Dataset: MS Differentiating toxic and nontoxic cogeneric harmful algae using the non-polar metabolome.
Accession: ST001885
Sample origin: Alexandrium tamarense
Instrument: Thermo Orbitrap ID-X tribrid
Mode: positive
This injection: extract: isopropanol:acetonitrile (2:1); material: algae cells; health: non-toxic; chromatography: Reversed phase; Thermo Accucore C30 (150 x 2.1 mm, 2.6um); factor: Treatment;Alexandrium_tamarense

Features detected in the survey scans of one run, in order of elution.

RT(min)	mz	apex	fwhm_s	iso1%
2.95	442.473	7.2e5	4	35
2.96	871.620	2.7e6	3	53
2.96	391.366	1.9e6	3	26
2.96	710.578	1.5e6	3	43
2.96	414.442	1.1e6	4	24
2.96	759.743	9.7e5	3	48
2.96	413.266	4.5e5	4	28
2.96	601.444	3.8e5	4	35
2.97	846.609	1.9e6	4	56
2.97	793.486	1.6e6	3	52
2.97	855.594	6.5e5	5	-
2.97	1418.923	3.4e5	6	94
2.98	624.520	3.5e5	5	33
2.99	958.558	5.3e5	4	-
2.99	1015.662	4.1e5	3	-
2.99	596.489	3.6e5	6	-
3.00	1006.698	2.5e6	4	67
3.00	720.541	2.1e6	4	33
3.00	732.541	2.1e6	3	46
3.00	706.719	1.6e6	3	53
3.00	1228.705	1.6e6	5	68
3.00	1163.881	1.4e6	3	71
3.00	938.672	1.0e6	4	56
3.00	852.599	8.6e5	4	68
3.00	978.703	4.6e5	3	63
3.00	787.693	4.4e5	3	43
3.00	885.474	3.7e5	3	-
3.00	833.460	3.4e5	4	-
3.00	370.381	3.3e5	6	-
3.01	771.589	3.4e6	3	43
3.01	1611.984	2.8e6	3	85
3.01	574.468	2.1e6	3	38
3.01	633.452	1.6e6	3	49
3.01	838.527	1.2e6	3	25
3.01	882.610	1.1e6	3	38
3.01	815.586	1.1e6	3	-
3.01	982.698	7.6e5	4	69
3.01	762.531	7.6e5	4	66
3.01	1751.052	7.3e5	3	86
3.01	896.625	6.5e5	4	86
3.01	419.316	5.7e5	12	-
3.01	1651.021	5.5e5	2	152
3.01	331.227	4.9e5	4	-
3.02	1002.615	3.3e6	3	58
3.02	656.510	2.8e6	6	-
3.02	839.542	1.2e6	3	-
3.02	829.584	8.9e5	3	45
3.02	746.536	8.3e5	3	51
3.02	870.584	5.6e5	7	-
3.02	359.258	4.4e5	3	-
3.02	621.473	4.3e5	4	-
3.02	795.505	3.8e5	3	-
3.02	852.557	3.4e5	4	-
3.02	662.499	3.4e5	4	-
3.03	752.589	2.5e6	3	-
3.03	854.542	9.2e5	4	47
3.03	508.557	8.9e5	4	-
3.03	944.625	5.5e5	5	67
3.03	861.479	4.9e5	3	-
3.04	828.599	2.5e6	3	46
3.04	666.552	2.2e6	4	48
3.04	824.531	2.1e6	3	61
3.04	796.572	5.5e5	7	69
3.04	324.326	4.9e5	5	-
3.04	842.593	3.9e5	3	-
3.05	756.493	2.3e6	3	38
3.05	884.604	6.8e5	7	54
3.05	879.161	5.7e5	4	-
3.05	961.511	5.2e5	4	-
3.05	829.486	4.9e5	3	-
3.05	744.520	3.7e5	6	-
3.05	880.150	3.4e5	4	-
3.06	657.513	1.4e6	5	28
3.06	830.509	1.3e6	3	50
3.06	894.173	6.0e5	4	-
3.07	684.541	2.5e6	6	52
3.07	978.615	1.6e6	3	65
3.07	726.588	1.5e6	7	35
3.07	661.465	1.4e6	3	35
3.07	740.604	1.2e6	6	53
3.07	839.600	1.1e6	3	67
3.07	895.188	3.5e5	4	-
3.07	742.583	6.2e5	4	-
3.07	910.682	4.0e5	3	-
3.08	793.486	1.9e6	3	49
3.08	338.342	1.3e6	5	-
3.08	1071.607	1.1e6	2	51
3.08	660.505	6.7e5	4	-
3.08	675.677	5.4e5	7	-
3.08	922.640	3.5e5	5	-
3.09	868.570	1.6e6	3	65
3.10	708.562	2.8e6	4	38
3.10	840.543	8.7e5	3	-
3.11	173.449	1.4e6	9	-
3.11	898.640	6.4e5	3	-
3.11	781.343	3.7e5	2	-
3.12	1616.015	3.2e6	3	109
3.12	635.467	1.4e6	3	-
3.12	636.470	1.0e6	3	-
3.12	792.898	8.5e5	4	-
3.12	780.354	7.6e5	3	-
3.12	333.242	6.0e5	4	-
3.12	785.518	4.5e5	7	-
3.12	785.576	4.1e5	6	-
3.13	1439.022	2.9e6	3	80
3.13	670.468	1.8e6	4	58
3.13	173.448	1.3e6	7	-
3.13	760.573	1.1e6	3	32
3.13	1447.957	7.2e5	4	-
3.13	841.558	6.0e5	3	-
3.13	835.477	4.8e5	3	-
3.13	887.489	4.2e5	4	-
3.14	826.546	2.0e6	3	57
3.14	841.579	8.0e5	7	-
3.14	884.625	6.5e5	4	-
3.14	784.573	4.9e5	9	-
3.15	698.499	9.5e5	3	-
3.15	740.546	5.2e5	3	-
3.15	670.504	4.1e5	2	-
3.16	924.656	2.1e6	4	67
3.16	959.574	6.4e5	3	-
3.16	1580.025	5.7e5	3	65
3.16	844.630	5.5e5	7	-
3.16	1028.630	5.3e5	3	53
3.16	798.587	4.4e5	5	-
3.17	787.464	1.3e6	4	53
3.17	832.594	1.3e6	4	56
3.17	605.420	9.0e5	3	-
3.17	1446.955	6.6e5	4	-
3.17	843.502	5.4e5	3	-
3.17	587.410	5.2e5	3	-
3.17	898.544	4.7e5	3	49
3.17	850.619	3.4e5	3	-
3.18	876.656	1.4e6	6	72
3.18	870.588	1.3e6	4	74
3.18	830.614	1.2e6	7	59
3.18	930.646	9.8e5	6	69
3.18	383.400	9.0e5	3	-
3.18	810.540	6.2e5	3	-
3.18	649.458	5.5e5	2	-
3.18	730.583	5.3e5	4	-
3.18	331.227	4.6e5	3	-
3.18	809.446	4.2e5	3	-
3.18	913.600	4.1e5	3	-
3.18	1243.873	3.4e5	2	78
3.18	627.402	3.2e6	4	47
3.18	616.515	7.5e5	3	29
3.18	759.597	5.8e5	3	-
3.18	478.389	4.4e5	5	-
3.18	909.539	4.2e5	3	-
3.18	1024.745	3.9e5	2	-
3.18	845.633	3.6e5	3	-
3.19	818.578	3.1e6	2	53
3.19	664.536	1.9e6	3	40
3.19	828.599	3.5e5	6	-
3.19	669.491	3.3e5	2	-
3.20	738.515	2.3e6	3	39
3.20	814.583	2.1e6	3	61
3.20	611.467	9.5e5	4	-
3.20	860.605	8.3e5	3	49
3.20	914.651	3.7e5	3	-
3.20	837.607	3.4e5	2	-
3.21	1116.668	1.2e6	4	63
3.23	770.556	7.6e5	12	-
3.23	728.567	7.2e5	5	-
3.24	1766.181	1.2e6	3	162
3.24	1756.194	6.1e5	2	-
3.24	218.276	3.9e5	3	-
3.25	173.448	1.6e6	7	-
3.25	879.979	8.7e5	4	-
3.25	865.321	8.2e5	4	-
3.25	866.310	4.5e5	4	-
3.25	763.591	4.0e5	3	-
3.25	218.277	3.7e5	3	-
3.26	377.284	7.6e5	4	-
3.27	1667.154	9.6e5	4	-
3.28	771.560	4.8e5	7	-
3.29	674.520	8.1e5	5	-
3.29	1851.244	6.8e5	7	-
3.29	779.729	4.8e5	4	-
3.29	193.268	3.8e5	3	-
3.30	1425.007	3.5e6	4	97
3.30	746.557	1.6e6	4	58
3.30	778.714	1.0e6	5	-
3.30	766.504	1.0e6	4	-
3.30	767.493	4.8e5	4	-
3.31	1566.119	2.8e6	4	114
3.31	173.449	1.6e6	8	-
3.32	716.567	1.6e6	5	47
3.32	740.546	1.3e6	4	63
3.32	465.514	1.1e6	4	-
3.32	698.499	1.1e6	5	47
3.32	862.542	8.8e5	4	-
3.32	810.529	8.6e5	5	-
3.32	620.510	8.4e5	4	-
3.32	653.441	4.0e5	3	-
3.33	1400.983	1.2e6	3	120
3.33	966.703	1.0e6	5	57
3.33	607.436	6.6e5	3	-
3.33	831.617	5.5e5	5	-
